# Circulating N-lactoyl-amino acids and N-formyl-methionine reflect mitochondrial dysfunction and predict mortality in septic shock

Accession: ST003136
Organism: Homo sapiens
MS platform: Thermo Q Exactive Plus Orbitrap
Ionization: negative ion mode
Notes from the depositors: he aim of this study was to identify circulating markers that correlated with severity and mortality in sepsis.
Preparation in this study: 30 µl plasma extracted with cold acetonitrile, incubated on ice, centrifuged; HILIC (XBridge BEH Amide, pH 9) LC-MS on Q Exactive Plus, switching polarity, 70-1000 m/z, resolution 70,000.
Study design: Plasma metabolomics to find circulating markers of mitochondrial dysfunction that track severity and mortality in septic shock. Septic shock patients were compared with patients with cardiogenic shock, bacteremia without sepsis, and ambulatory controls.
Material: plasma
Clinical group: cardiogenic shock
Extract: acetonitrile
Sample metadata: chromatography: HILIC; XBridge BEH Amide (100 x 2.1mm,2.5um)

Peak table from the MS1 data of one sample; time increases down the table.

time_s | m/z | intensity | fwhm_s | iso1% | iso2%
110 | 209.095 | 3.3e4 | 6 | - | -
110 | 432.312 | 3.3e4 | 16 | - | -
110 | 252.088 | 3.1e4 | 7 | - | -
110 | 200.093 | 3.0e4 | 14 | - | -
110 | 291.085 | 2.9e4 | 11 | - | -
110 | 747.566 | 2.8e4 | 6 | - | -
111 | 394.056 | 5.4e5 | 8 | 13 | -
111 | 117.030 | 4.4e5 | 12 | - | -
111 | 171.103 | 1.7e5 | 34 | - | -
111 | 164.035 | 1.3e5 | 16 | - | -
111 | 222.114 | 1.1e5 | 16 | - | -
111 | 240.036 | 6.1e4 | 7 | - | -
111 | 92.026 | 5.9e4 | 27 | - | -
111 | 861.550 | 4.9e4 | 7 | - | -
111 | 115.034 | 4.6e4 | 8 | - | -
111 | 439.374 | 4.4e4 | 7 | - | -
111 | 243.992 | 3.5e4 | 8 | - | -
111 | 305.070 | 3.4e4 | 5 | - | -
111 | 154.051 | 3.3e4 | 18 | - | -
111 | 139.076 | 3.3e4 | 22 | - | -
111 | 171.986 | 3.3e4 | 6 | - | -
111 | 257.070 | 2.8e4 | 12 | - | -
112 | 134.895 | 4.6e5 | 16 | - | -
112 | 133.992 | 1.6e5 | 13 | - | -
112 | 331.061 | 1.5e5 | 12 | - | -
112 | 136.892 | 1.4e5 | 10 | - | -
112 | 213.044 | 1.2e5 | 10 | - | -
112 | 74.025 | 7.4e4 | 72 | - | -
112 | 101.981 | 6.1e4 | 8 | - | -
112 | 135.895 | 5.8e4 | 16 | - | -
112 | 398.124 | 5.1e4 | 13 | - | -
112 | 136.863 | 3.9e4 | 12 | - | -
112 | 274.079 | 3.0e4 | 6 | - | -
113 | 130.066 | 2.9e5 | 16 | - | -
113 | 113.097 | 1.6e5 | 18 | - | -
113 | 132.868 | 1.3e5 | 13 | - | -
113 | 268.997 | 1.1e5 | 14 | - | -
113 | 134.007 | 9.5e4 | 16 | - | -
113 | 115.036 | 7.4e4 | 6 | - | -
113 | 133.051 | 6.7e4 | 10 | - | -
113 | 538.352 | 5.9e4 | 8 | - | -
113 | 119.947 | 3.8e4 | 5 | - | -
113 | 329.115 | 3.3e4 | 12 | - | -
113 | 167.837 | 2.8e4 | 8 | - | -
113 | 193.051 | 2.8e4 | 14 | - | -
114 | 94.995 | 2.3e5 | 12 | - | -
114 | 205.044 | 1.8e5 | 13 | 13 | -
114 | 211.083 | 1.5e5 | 12 | - | -
114 | 367.037 | 7.9e4 | 10 | - | -
114 | 174.056 | 7.4e4 | 16 | - | -
114 | 134.865 | 6.5e4 | 13 | - | -
114 | 197.118 | 5.7e4 | 22 | - | -
114 | 83.037 | 5.4e4 | 8 | - | -
114 | 464.315 | 3.7e4 | 26 | - | -
116 | 188.072 | 8.1e5 | 18 | 13 | -
116 | 149.061 | 4.6e5 | 18 | 11 | -
116 | 222.992 | 3.2e5 | 13 | 7 | -
116 | 156.991 | 2.9e5 | 98 | - | -
116 | 183.066 | 1.5e5 | 18 | - | -
116 | 171.056 | 1.4e5 | 23 | - | -
116 | 197.043 | 1.2e5 | 14 | - | -
116 | 160.040 | 7.6e4 | 16 | - | -
116 | 213.017 | 4.7e4 | 10 | - | -
116 | 193.087 | 4.1e4 | 19 | - | -
116 | 604.328 | 3.3e4 | 14 | - | -
116 | 225.077 | 2.8e4 | 12 | - | -
117 | 87.045 | 4.3e5 | 21 | 6 | -
117 | 172.958 | 1.4e5 | 13 | - | -
117 | 175.025 | 9.5e4 | 7 | - | -
117 | 199.018 | 5.1e4 | 12 | - | -
117 | 182.032 | 4.2e4 | 12 | - | -
117 | 155.033 | 3.8e4 | 10 | - | -
118 | 179.035 | 2.4e5 | 19 | - | -
118 | 168.981 | 9.2e4 | 12 | - | -
118 | 196.994 | 3.4e4 | 8 | - | -
118 | 95.981 | 3.3e4 | 14 | - | -
118 | 126.020 | 3.0e4 | 18 | - | -
119 | 242.176 | 7.5e5 | 19 | 14 | -
119 | 227.129 | 2.1e5 | 11 | 13 | -
119 | 117.044 | 8.9e4 | 16 | - | -
119 | 136.991 | 6.3e4 | 17 | - | -
119 | 610.373 | 6.2e4 | 14 | 41 | -
119 | 271.094 | 4.7e4 | 11 | - | -
119 | 634.373 | 3.9e4 | 10 | - | -
119 | 197.093 | 3.7e4 | 17 | - | -
119 | 197.022 | 3.3e4 | 5 | - | -
119 | 171.066 | 3.1e4 | 18 | - | -
119 | 187.061 | 3.1e4 | 10 | - | -
119 | 176.984 | 3.0e4 | 13 | - | -
119 | 173.046 | 3.0e4 | 11 | - | -
119 | 229.108 | 2.8e4 | 6 | - | -
119 | 98.967 | 2.8e4 | 7 | - | -
120 | 200.129 | 2.8e5 | 28 | 12 | -
120 | 125.036 | 1.1e5 | 13 | - | -
120 | 127.076 | 9.0e4 | 28 | - | -
120 | 221.067 | 8.4e4 | 16 | - | -
120 | 147.045 | 7.0e4 | 18 | - | -
120 | 145.041 | 5.9e4 | 35 | - | -
120 | 239.093 | 5.7e4 | 18 | - | -
120 | 163.051 | 5.5e4 | 11 | - | -
120 | 392.289 | 4.7e4 | 30 | - | -
120 | 225.113 | 3.2e4 | 29 | - | -
120 | 143.035 | 3.2e4 | 18 | - | -
120 | 119.050 | 3.1e4 | 23 | - | -
122 | 151.040 | 2.3e5 | 23 | - | -
122 | 412.985 | 4.2e4 | 5 | - | -
122 | 132.997 | 3.9e4 | 13 | - | -
123 | 885.550 | 1.4e5 | 12 | 50 | 23
123 | 114.936 | 5.2e4 | 20 | - | -
123 | 180.038 | 3.0e4 | 17 | - | -
124 | 224.763 | 7.2e4 | 17 | - | -
124 | 220.767 | 4.5e4 | 17 | - | -
124 | 240.972 | 3.4e4 | 6 | - | -
125 | 145.087 | 2.3e5 | 35 | 8 | -
125 | 331.655 | 1.3e5 | 11 | - | -
125 | 167.852 | 7.2e4 | 17 | - | -
125 | 333.653 | 6.2e4 | 8 | - | -
125 | 245.764 | 5.6e4 | 11 | - | -
125 | 285.708 | 5.1e4 | 12 | - | -
125 | 287.705 | 5.0e4 | 11 | - | -
125 | 255.965 | 4.6e4 | 10 | - | -
125 | 253.967 | 4.1e4 | 11 | - | -
125 | 324.100 | 3.9e4 | 10 | - | -
125 | 555.254 | 3.8e4 | 13 | - | -
125 | 438.137 | 3.3e4 | 12 | - | -
125 | 248.768 | 3.2e4 | 14 | - | -
126 | 189.004 | 4.9e5 | 13 | 8 | -
126 | 184.823 | 2.6e5 | 11 | - | -
126 | 391.286 | 1.7e5 | 25 | - | -
126 | 331.130 | 1.2e5 | 30 | 23 | -
126 | 439.131 | 1.1e5 | 16 | - | -
126 | 329.658 | 1.1e5 | 11 | - | -
126 | 169.850 | 1.0e5 | 18 | - | -
126 | 218.896 | 7.7e4 | 11 | - | -
126 | 294.689 | 7.7e4 | 8 | - | -
126 | 158.845 | 7.7e4 | 11 | - | -
126 | 296.687 | 6.7e4 | 10 | - | -
126 | 198.799 | 6.3e4 | 10 | - | -
126 | 224.963 | 5.4e4 | 10 | - | -
126 | 220.894 | 4.7e4 | 8 | - | -
126 | 226.961 | 4.3e4 | 8 | - | -
126 | 118.911 | 4.2e4 | 14 | - | -
126 | 120.909 | 3.9e4 | 16 | - | -
126 | 327.660 | 3.6e4 | 8 | - | -
126 | 857.519 | 3.4e4 | 11 | - | -
126 | 162.920 | 3.3e4 | 12 | - | -
126 | 160.922 | 3.3e4 | 13 | - | -
126 | 295.613 | 2.8e4 | 13 | - | -
128 | 182.825 | 5.3e5 | 11 | - | -
128 | 115.004 | 2.9e5 | 13 | - | -
128 | 180.827 | 2.8e5 | 11 | - | -
128 | 337.004 | 2.4e5 | 13 | 13 | 94
128 | 181.842 | 1.4e5 | 16 | - | -
128 | 270.928 | 1.3e5 | 13 | - | -
128 | 228.954 | 7.8e4 | 12 | - | -
128 | 531.179 | 7.8e4 | 14 | - | -
128 | 162.841 | 7.7e4 | 10 | - | -
128 | 114.986 | 5.1e4 | 16 | - | -
128 | 506.324 | 4.1e4 | 28 | - | -
128 | 216.898 | 3.8e4 | 7 | - | -
128 | 196.801 | 3.1e4 | 5 | - | -
128 | 427.080 | 2.8e4 | 7 | - | -
129 | 574.252 | 4.6e5 | 14 | 29 | 90
129 | 127.040 | 1.8e5 | 18 | - | -
129 | 160.843 | 1.6e5 | 10 | - | -
129 | 179.844 | 1.5e5 | 14 | - | -
129 | 268.930 | 1.2e5 | 13 | - | -
129 | 437.133 | 1.2e5 | 17 | - | -
129 | 222.765 | 9.9e4 | 18 | - | -
129 | 243.765 | 9.7e4 | 12 | - | -
129 | 604.282 | 8.8e4 | 14 | 40 | -
129 | 861.550 | 7.1e4 | 8 | 35 | -
129 | 303.681 | 6.9e4 | 14 | - | -
129 | 176.850 | 6.8e4 | 14 | - | -
129 | 226.956 | 6.8e4 | 12 | - | -
129 | 529.181 | 6.6e4 | 14 | - | -
129 | 600.269 | 6.4e4 | 16 | - | -
129 | 179.930 | 5.6e4 | 11 | - | -
129 | 177.870 | 5.4e4 | 8 | - | -
129 | 622.252 | 5.1e4 | 12 | - | -
129 | 213.078 | 4.7e4 | 62 | - | -
129 | 298.685 | 4.3e4 | 7 | - | -
129 | 200.797 | 3.8e4 | 7 | - | -
129 | 317.099 | 3.5e4 | 13 | - | -
129 | 116.934 | 3.2e4 | 87 | - | -
129 | 171.848 | 3.2e4 | 14 | - | -
129 | 859.533 | 3.1e4 | 5 | - | -
129 | 305.679 | 3.0e4 | 13 | - | -
129 | 345.156 | 3.0e4 | 33 | - | -
129 | 425.082 | 3.0e4 | 11 | - | -
130 | 413.054 | 1.1e5 | 13 | 17 | 31
130 | 411.056 | 1.1e5 | 14 | - | -
130 | 181.928 | 5.6e4 | 11 | - | -
130 | 207.051 | 5.1e4 | 22 | - | -
130 | 451.307 | 4.4e4 | 28 | - | -
130 | 833.520 | 4.2e4 | 8 | - | -
130 | 417.053 | 3.9e4 | 14 | - | -
131 | 375.605 | 3.5e5 | 12 | - | -
131 | 377.603 | 2.4e5 | 12 | - | -
131 | 373.607 | 2.4e5 | 12 | - | -
